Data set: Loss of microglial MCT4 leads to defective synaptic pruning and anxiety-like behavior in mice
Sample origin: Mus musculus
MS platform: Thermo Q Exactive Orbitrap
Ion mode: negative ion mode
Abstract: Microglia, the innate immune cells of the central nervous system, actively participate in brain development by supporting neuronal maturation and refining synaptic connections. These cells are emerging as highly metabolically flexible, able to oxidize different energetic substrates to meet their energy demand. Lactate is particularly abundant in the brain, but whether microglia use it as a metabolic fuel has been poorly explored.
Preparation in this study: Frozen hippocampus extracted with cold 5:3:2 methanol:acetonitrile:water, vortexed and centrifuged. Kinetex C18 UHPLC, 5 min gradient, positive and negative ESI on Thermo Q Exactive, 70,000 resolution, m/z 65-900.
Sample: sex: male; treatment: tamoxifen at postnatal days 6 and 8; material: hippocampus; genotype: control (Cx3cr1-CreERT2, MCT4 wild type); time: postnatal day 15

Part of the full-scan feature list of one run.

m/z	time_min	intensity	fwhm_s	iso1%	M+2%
381.880	3.78	3.9e4	2	-	-
554.346	3.78	3.6e4	4	-	-
282.862	3.78	3.2e4	2	-	-
138.969	3.78	3.1e4	4	-	-
226.943	3.78	3.1e4	1	-	-
122.071	3.78	2.5e4	3	-	-
298.878	3.78	9.5e4	2	-	-
319.884	3.78	8.5e4	2	-	-
181.939	3.78	7.8e4	2	-	-
294.895	3.78	7.8e4	2	-	-
204.928	3.78	6.6e4	1	-	-
474.792	3.78	6.6e4	1	-	-
476.789	3.78	6.0e4	1	-	-
182.936	3.78	6.0e4	2	-	-
518.789	3.78	5.7e4	1	-	-
516.793	3.78	5.4e4	2	-	-
354.861	3.78	5.3e4	1	-	-
177.948	3.78	4.4e4	4	-	-
284.914	3.78	4.4e4	2	-	-
311.168	3.78	4.4e4	2	-	-
458.824	3.78	4.1e4	2	-	-
303.903	3.78	4.1e4	2	-	-
319.918	3.78	4.0e4	2	-	-
78.964	3.78	3.9e4	2	-	-
205.926	3.78	3.6e4	1	-	-
163.889	3.78	3.6e4	8	-	-
166.890	3.78	3.4e4	5	-	-
224.947	3.78	3.4e4	2	-	-
100.967	3.78	3.3e4	4	-	-
286.910	3.78	3.2e4	2	-	-
160.888	3.78	3.2e4	13	-	-
496.787	3.78	3.1e4	1	-	-
72.992	3.78	3.0e4	8	-	-
97.974	3.78	2.8e4	1	-	-
274.888	3.78	2.4e4	2	-	-
299.044	3.78	2.2e4	12	-	-
296.891	3.78	2.1e4	1	-	-
259.917	3.78	2.0e4	2	-	-
130.086	3.78	1.4e4	4	-	-
392.824	3.79	9.0e4	2	-	-
138.889	3.79	8.9e4	9	-	-
99.970	3.79	7.5e4	3	-	-
394.820	3.79	6.4e4	2	30	43
162.887	3.79	5.8e4	5	-	-
204.903	3.79	5.7e4	17	-	-
161.888	3.79	5.6e4	4	-	-
296.937	3.79	5.0e4	3	-	-
301.907	3.79	4.8e4	2	-	-
237.915	3.79	4.7e4	3	-	-
478.293	3.79	4.6e4	4	-	-
171.138	3.79	4.6e4	3	-	-
514.797	3.79	4.4e4	2	-	-
298.932	3.79	4.0e4	2	-	-
320.062	3.79	3.6e4	12	-	-
256.922	3.79	3.3e4	2	-	-
144.976	3.79	3.0e4	2	-	-
317.888	3.79	2.4e4	2	-	-
203.904	3.79	2.3e4	16	-	-
293.899	3.79	2.2e4	2	-	-
494.791	3.79	2.1e4	3	-	-
296.882	3.79	2.0e4	2	-	-
88.039	3.79	1.8e4	8	-	-
120.895	3.79	1.5e4	5	-	-
283.918	3.79	1.3e4	2	-	-
374.858	3.80	6.3e4	5	-	-
434.824	3.80	3.8e4	5	-	-
150.888	3.80	3.3e4	5	-	-
202.945	3.80	3.1e4	4	-	-
842.551	3.80	2.7e4	4	-	-
146.023	3.80	2.6e4	23	-	-
169.833	3.80	2.1e4	7	-	-
143.914	3.80	2.0e4	4	-	-
242.079	3.80	1.8e4	3	-	-
329.288	3.80	1.6e4	4	-	-
512.802	3.80	1.4e4	4	-	-
294.941	3.80	1.3e4	3	-	-
372.862	3.80	7.2e4	8	-	-
312.856	3.80	4.1e4	6	-	-
215.009	3.80	3.3e4	7	-	-
206.905	3.80	2.6e4	4	-	-
185.154	3.80	1.6e4	2	-	-
116.924	3.81	3.6e4	12	-	-
309.856	3.81	2.4e4	7	-	-
306.857	3.81	2.4e4	6	-	-
398.761	3.81	1.1e4	5	-	-
138.018	3.82	2.6e4	6	-	-
325.184	3.82	1.3e4	3	-	-
236.870	3.82	8.0e4	26	-	-
136.897	3.82	5.3e4	2	-	-
134.898	3.82	4.7e4	7	-	-
199.169	3.82	4.0e4	2	-	-
297.243	3.82	3.3e4	3	-	-
176.894	3.82	2.4e4	13	-	-
138.979	3.82	1.9e4	11	-	-
375.857	3.82	1.8e4	4	-	-
104.034	3.82	1.2e4	2	-	-
284.267	3.82	1.2e4	6	-	-
300.102	3.82	1.2e4	3	-	-
77.968	3.82	1.1e4	14	-	-
409.236	3.82	9.4e3	3	-	-
234.819	3.83	5.3e4	6	-	-
241.074	3.83	3.9e4	13	-	-
221.066	3.83	2.8e4	10	-	-
311.856	3.83	1.7e4	6	-	-
135.030	3.83	1.6e4	9	-	-
200.858	3.83	1.2e4	10	-	-
294.885	3.83	7.0e3	3	-	-
310.854	3.84	3.6e4	4	-	-
432.828	3.84	3.5e4	6	46	-
350.861	3.84	2.0e4	8	-	-
308.855	3.84	1.7e4	5	-	-
314.857	3.84	1.5e4	7	-	-
177.902	3.84	1.4e4	9	-	-
141.091	3.84	8.9e3	3	-	-
113.059	3.84	6.5e3	4	-	-
239.871	3.84	8.6e4	14	-	-
242.872	3.84	8.2e4	17	-	-
450.839	3.84	2.9e4	10	-	-
452.835	3.84	2.8e4	7	32	-
225.185	3.84	1.2e4	2	-	-
397.762	3.84	9.7e3	6	-	-
339.002	3.84	8.9e3	6	-	-
154.974	3.85	8.6e4	8	-	-
99.924	3.85	5.1e4	11	-	-
275.878	3.85	3.8e4	11	-	-
240.076	3.85	3.5e4	13	-	-
430.833	3.85	2.9e4	6	33	-
125.899	3.85	2.3e4	4	-	-
236.816	3.85	1.9e4	8	-	-
213.185	3.85	1.6e4	3	-	-
300.098	3.85	1.4e4	4	-	-
184.985	3.85	1.4e4	10	-	-
262.818	3.85	1.3e4	13	-	-
235.819	3.85	1.3e4	5	-	-
375.804	3.85	9.9e3	6	-	-
256.846	3.85	8.0e3	2	-	-
66.016	3.85	6.8e3	7	-	-
134.937	3.85	6.7e3	6	-	-
125.927	3.86	1.2e4	6	-	-
279.232	3.86	9.7e3	8	-	-
252.924	3.87	1.3e4	8	-	-
173.008	3.87	1.0e4	8	-	-
234.913	3.87	8.7e3	9	-	-
270.888	3.87	6.8e3	3	-	-
200.942	3.87	6.7e3	10	-	-
372.808	3.88	5.4e4	14	35	-
276.820	3.88	2.2e4	14	-	-
376.800	3.88	1.8e4	10	-	-
254.913	3.88	1.7e4	9	-	-
180.899	3.88	1.6e4	13	-	-
377.013	3.88	1.6e4	9	-	-
147.029	3.88	1.4e4	14	-	-
255.900	3.88	1.2e4	7	-	-
162.102	3.88	1.2e4	11	-	-
147.048	3.88	9.5e3	9	-	-
171.047	3.88	8.8e3	10	-	-
403.008	3.88	8.5e3	11	-	-
343.798	3.88	6.5e3	3	-	-
135.044	3.88	6.2e3	3	-	-
236.861	3.88	1.3e4	12	-	-
270.931	3.88	1.1e4	9	-	-
80.973	3.88	9.6e3	10	-	-
112.954	3.88	8.5e3	11	-	-
193.910	3.88	8.0e3	3	-	-
236.887	3.88	7.7e3	6	-	-
456.774	3.88	7.5e3	5	-	-
99.007	3.88	7.4e3	14	-	-
162.099	3.88	6.4e3	11	-	-
354.881	3.88	5.1e3	4	-	-
218.852	3.89	6.7e4	17	-	-
445.016	3.89	1.0e4	8	-	-
332.877	3.89	9.1e3	12	-	-
134.035	3.89	5.2e3	2	-	-
303.083	3.90	2.8e4	13	-	-
374.805	3.90	2.5e4	9	-	-
222.120	3.90	1.7e4	16	-	-
215.859	3.90	1.5e4	15	-	-
319.043	3.90	1.4e4	7	-	-
237.988	3.90	1.2e4	9	-	-
314.838	3.90	1.0e4	10	-	-
363.034	3.90	1.0e4	13	-	-
117.931	3.90	8.3e3	3	-	-
177.039	3.90	7.3e3	17	-	-
171.005	3.90	7.3e4	14	-	-
346.055	3.90	6.5e4	14	-	-
194.945	3.90	6.1e4	10	-	-
259.022	3.90	4.4e4	15	-	-
227.201	3.90	4.2e4	7	16	-
197.894	3.90	3.9e4	10	-	-
362.050	3.90	3.6e4	12	-	-
136.897	3.90	3.6e4	3	-	-
297.827	3.90	3.2e4	14	-	-
240.081	3.90	2.7e4	7	-	-
199.850	3.90	2.7e4	14	-	-
253.217	3.90	2.4e4	15	-	-
130.050	3.90	2.3e4	26	-	-
374.796	3.90	2.0e4	7	-	-
98.972	3.90	2.0e4	14	-	-
132.945	3.90	1.9e4	13	-	-
242.860	3.90	1.8e4	12	-	-
275.872	3.90	1.8e4	10	-	-
452.781	3.90	1.7e4	9	42	-
241.217	3.90	1.5e4	9	-	-
455.776	3.90	1.5e4	5	-	-
93.000	3.90	1.4e4	12	-	-
426.022	3.90	1.3e4	12	-	-
318.836	3.90	1.3e4	12	-	-
111.007	3.90	1.1e4	12	-	-
239.860	3.90	1.1e4	13	-	-
261.025	3.90	9.9e3	10	-	-
236.902	3.90	8.1e3	3	-	-
102.054	3.90	8.0e3	15	-	-
117.931	3.90	7.9e3	8	-	-
100.990	3.90	6.8e3	9	-	-
352.893	3.90	6.5e3	4	-	-
138.066	3.90	4.6e3	2	-	-
178.883	3.91	4.2e4	10	-	-
454.776	3.91	3.0e4	10	-	-
394.755	3.91	2.9e4	8	29	-
323.028	3.91	2.1e4	15	-	-
232.939	3.91	2.0e4	12	-	-
229.011	3.91	1.8e4	9	-	-
298.825	3.91	1.8e4	7	-	-
227.041	3.91	1.8e4	12	-	-
317.837	3.91	1.4e4	9	-	-
240.858	3.91	1.3e4	12	-	-
260.817	3.91	1.1e4	9	-	-
234.941	3.91	1.1e4	10	-	-
451.839	3.91	1.0e4	8	-	-
446.965	3.91	9.5e3	10	-	-
322.044	3.91	9.2e3	13	-	-
319.837	3.91	8.5e3	11	-	-
237.098	3.91	8.0e3	10	-	-
154.061	3.91	6.8e3	5	-	-
137.023	3.91	6.3e3	10	-	-
297.835	3.91	4.8e3	4	-	-
274.872	3.92	9.2e4	10	-	-
136.897	3.92	3.0e4	4	-	-
175.945	3.92	1.5e4	13	-	-
235.871	3.93	7.3e3	11	-	-
298.818	3.93	6.5e3	8	-	-
216.864	3.93	6.3e3	2	-	-
140.985	3.94	9.5e4	9	-	-
144.976	3.94	2.0e4	6	-	-
320.837	3.94	1.6e4	11	-	-
167.019	3.94	1.4e4	12	-	-
239.936	3.94	1.2e4	11	-	-
318.777	3.94	1.2e4	12	-	-
119.060	3.94	9.9e3	27	-	-
158.924	3.94	8.6e3	10	-	-
216.842	3.94	8.4e3	13	-	-
322.839	3.94	8.2e3	10	-	-
78.965	3.94	6.9e3	6	-	-
375.796	3.94	6.7e3	5	-	-
194.936	3.94	5.9e3	2	-	-
270.889	3.94	5.3e3	2	-	-
191.019	3.94	7.4e4	11	-	-
176.935	3.94	7.0e4	11	-	-
132.029	3.94	4.1e4	27	-	-
314.784	3.94	1.9e4	13	27	-
125.899	3.94	1.4e4	6	-	-
300.100	3.94	1.2e4	8	-	-
294.848	3.94	7.8e3	10	-	-
130.956	3.94	7.7e3	12	-	-
261.819	3.94	6.5e3	3	-	-
306.990	3.94	6.0e3	9	-	-
299.825	3.94	6.0e3	4	-	-
197.909	3.94	4.6e3	15	-	-
273.966	3.95	8.0e4	19	12	-
297.820	3.95	4.0e4	8	-	-
293.836	3.95	2.0e4	14	-	-
306.076	3.95	1.1e4	9	-	-
244.861	3.95	8.0e3	12	-	-
134.942	3.95	7.0e3	6	-	-
242.866	3.95	6.4e3	4	-	-
370.813	3.95	5.9e3	9	-	-
145.031	3.95	5.4e3	7	-	-
219.857	3.95	5.1e3	8	-	-
154.994	3.95	5.0e3	24	-	-
156.000	3.96	4.5e4	18	-	-
156.004	3.96	2.3e4	18	-	-
288.929	3.96	1.8e4	20	-	-
136.963	3.96	1.7e4	4	-	-
223.118	3.96	1.7e4	16	-	-
176.942	3.96	1.1e4	15	-	-
456.774	3.96	6.6e3	2	-	-
316.836	3.96	6.4e3	7	-	-
193.910	3.96	5.9e3	16	-	-
144.976	3.97	1.7e4	3	-	-
127.896	3.97	8.4e3	3	-	-
89.013	3.97	6.1e3	14	-	-
171.066	3.97	5.3e3	4	-	-
238.859	3.97	7.0e3	10	-	-
236.887	3.97	5.9e3	3	-	-
264.820	3.98	5.1e3	7	-	-
244.939	3.99	2.4e4	17	-	-
100.924	3.99	4.9e3	3	-	-
156.065	3.99	4.2e3	8	-	-
228.064	3.99	3.1e3	4	-	-
136.897	3.99	1.4e4	4	-	-
157.068	4.00	4.5e3	4	-	-
135.944	4.01	5.2e4	3	-	-
136.963	4.01	1.3e4	4	-	-
119.923	4.01	5.1e3	11	-	-
242.867	4.01	4.9e3	29	-	-
66.016	4.01	4.5e3	10	-	-
216.861	4.02	6.2e3	6	-	-
350.882	4.02	5.8e3	8	-	-
126.055	4.02	4.8e3	7	-	-
355.882	4.02	3.4e3	5	-	-
294.837	4.03	1.0e4	4	-	-
356.881	4.03	8.6e3	15	-	-
300.101	4.03	5.1e3	3	-	-
271.971	4.03	3.9e3	7	-	-
144.976	4.03	1.4e4	4	-	-
376.855	4.03	4.7e3	6	-	-
130.094	4.03	3.9e3	9	-	-
151.039	4.03	3.8e3	10	-	-
134.899	4.04	1.2e4	6	-	-
375.858	4.04	3.6e3	4	-	-
109.039	4.05	8.1e4	15	-	-
136.897	4.05	8.7e3	2	-	-
199.133	4.05	3.2e3	4	-	-
124.006	4.06	3.7e3	6	-	-
294.885	4.06	4.1e3	8	-	-
194.892	4.08	4.6e3	12	-	-
144.110	4.08	3.5e3	5	-	-
369.021	4.08	3.1e3	4	-	-
363.034	4.09	5.2e3	4	-	-
85.006	4.09	4.6e3	11	-	-
311.013	4.09	4.2e3	8	-	-
139.039	4.09	3.4e3	6	-	-
358.883	4.09	3.1e3	4	-	-
82.028	4.10	7.5e4	20	-	-
400.762	4.10	1.4e4	6	-	-
398.761	4.10	1.2e4	7	-	-
154.997	4.10	8.9e3	10	-	-
97.974	4.10	5.6e3	12	-	-
402.764	4.10	5.2e3	5	-	-
332.802	4.10	4.5e3	6	-	-
172.949	4.10	3.4e3	5	-	-
337.796	4.11	9.3e4	10	-	-
338.795	4.11	8.9e4	13	-	-
334.797	4.11	7.8e4	11	17	61
399.762	4.11	7.1e3	11	-	-
396.761	4.11	6.9e3	8	-	-
171.066	4.11	6.7e3	20	-	-
353.882	4.11	5.7e3	13	-	-
292.890	4.11	5.2e3	9	-	-
212.925	4.11	5.0e3	9	-	-
339.796	4.12	5.8e4	11	-	-
397.762	4.12	9.7e3	8	-	-
131.035	4.12	6.9e3	2	-	-
237.915	4.12	4.3e3	4	-	-
292.946	4.12	4.7e3	10	-	-
319.918	4.12	3.6e3	3	-	-
394.764	4.13	7.6e3	6	-	-
190.887	4.13	6.1e3	22	-	-
228.063	4.13	4.1e3	3	-	-
94.983	4.14	1.3e4	3	-	-
194.917	4.14	4.7e3	9	-	-
290.893	4.15	4.7e3	6	-	-
107.035	4.16	2.0e4	16	-	-
210.930	4.16	6.1e3	7	-	-
145.051	4.17	1.6e4	15	-	-
235.953	4.17	6.0e3	4	-	-
116.958	4.17	4.8e3	10	-	-
318.847	4.17	4.4e3	23	-	-
171.076	4.17	4.0e3	2	-	-
107.037	4.17	4.0e3	4	-	-
316.847	4.17	3.9e3	4	-	-
233.154	4.17	3.7e3	7	-	-
132.055	4.18	3.1e4	22	-	-
273.883	4.18	3.0e4	19	-	-
162.066	4.18	8.7e3	15	-	-
128.958	4.18	5.1e3	19	-	-
155.007	4.18	4.3e3	6	-	-
199.133	4.18	4.0e3	5	-	-
172.141	4.18	2.9e3	4	-	-
82.028	4.18	8.8e4	15	-	-
107.043	4.18	2.0e4	17	-	-
131.035	4.18	9.6e3	13	-	-
270.888	4.18	8.1e3	24	-	-
157.051	4.18	7.9e3	12	-	-
147.066	4.18	6.9e3	24	-	-
144.055	4.18	6.5e3	27	-	-
146.071	4.18	6.3e3	17	-	-
236.887	4.18	6.2e3	12	-	-
351.860	4.18	5.8e3	9	-	-
189.077	4.18	4.7e3	15	-	-
177.077	4.18	4.4e3	7	-	-
187.061	4.18	3.9e3	9	-	-
164.082	4.18	3.4e3	7	-	-
173.045	4.18	3.2e3	5	-	-
142.040	4.18	3.0e3	3	-	-
164.977	4.19	6.4e3	10	-	-
254.961	4.20	4.7e4	14	-	-
178.972	4.20	4.6e4	9	-	-
164.956	4.20	4.1e4	9	-	-
214.939	4.20	2.0e4	17	-	-
